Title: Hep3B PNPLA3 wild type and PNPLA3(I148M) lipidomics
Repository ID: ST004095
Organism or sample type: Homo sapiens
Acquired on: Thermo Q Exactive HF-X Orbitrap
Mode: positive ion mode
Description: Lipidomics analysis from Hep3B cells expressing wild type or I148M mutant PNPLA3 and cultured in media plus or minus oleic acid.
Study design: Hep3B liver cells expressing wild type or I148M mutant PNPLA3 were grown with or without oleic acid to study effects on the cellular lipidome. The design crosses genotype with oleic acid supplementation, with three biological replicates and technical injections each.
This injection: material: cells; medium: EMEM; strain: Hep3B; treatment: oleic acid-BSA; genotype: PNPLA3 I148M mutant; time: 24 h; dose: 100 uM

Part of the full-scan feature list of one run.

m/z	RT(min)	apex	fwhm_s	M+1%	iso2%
1626.364	15.74	2.4e6	8	112	49
903.653	15.74	1.7e6	11	64	-
214.387	15.74	9.1e5	15	-	-
688.663	15.74	5.3e5	9	-	-
795.673	15.75	1.1e6	15	-	-
1648.345	15.75	1.1e6	9	121	55
1231.514	15.75	8.0e5	7	86	-
814.105	15.75	7.8e5	9	-	-
1242.004	15.75	7.4e5	6	225	-
870.633	15.75	5.8e5	9	-	-
820.516	15.77	2.6e6	13	-	-
836.170	15.77	1.7e6	8	-	-
821.532	15.77	1.4e6	13	-	-
819.693	15.77	1.3e6	13	56	-
807.928	15.77	1.3e6	14	-	-
853.643	15.77	1.2e6	13	-	-
833.158	15.77	1.2e6	10	40	-
214.384	15.77	8.8e5	13	-	-
971.641	15.77	8.3e5	14	56	-
203.423	15.77	7.6e5	12	-	-
798.598	15.77	5.4e5	12	-	-
902.817	15.78	7.7e6	5	65	-
876.801	15.78	5.9e6	5	-	-
806.937	15.78	2.4e6	13	-	-
526.431	15.78	2.1e6	325	-	-
808.583	15.78	1.2e6	58	-	-
603.535	15.78	8.9e5	6	-	-
813.262	15.78	8.7e5	13	60	-
735.573	15.78	8.6e5	6	-	-
814.087	15.78	6.2e5	8	-	-
825.174	15.78	5.2e5	12	-	-
658.510	15.80	1.8e6	265	-	-
813.567	15.80	1.1e6	11	55	-
813.826	15.80	9.7e5	12	-	-
813.517	15.80	7.6e5	12	-	-
783.571	15.80	7.2e5	21	-	-
1636.276	15.80	5.4e5	7	-	-
659.597	15.81	4.1e6	8	44	17
822.597	15.81	3.9e6	7	54	-
852.641	15.81	2.7e6	19	-	-
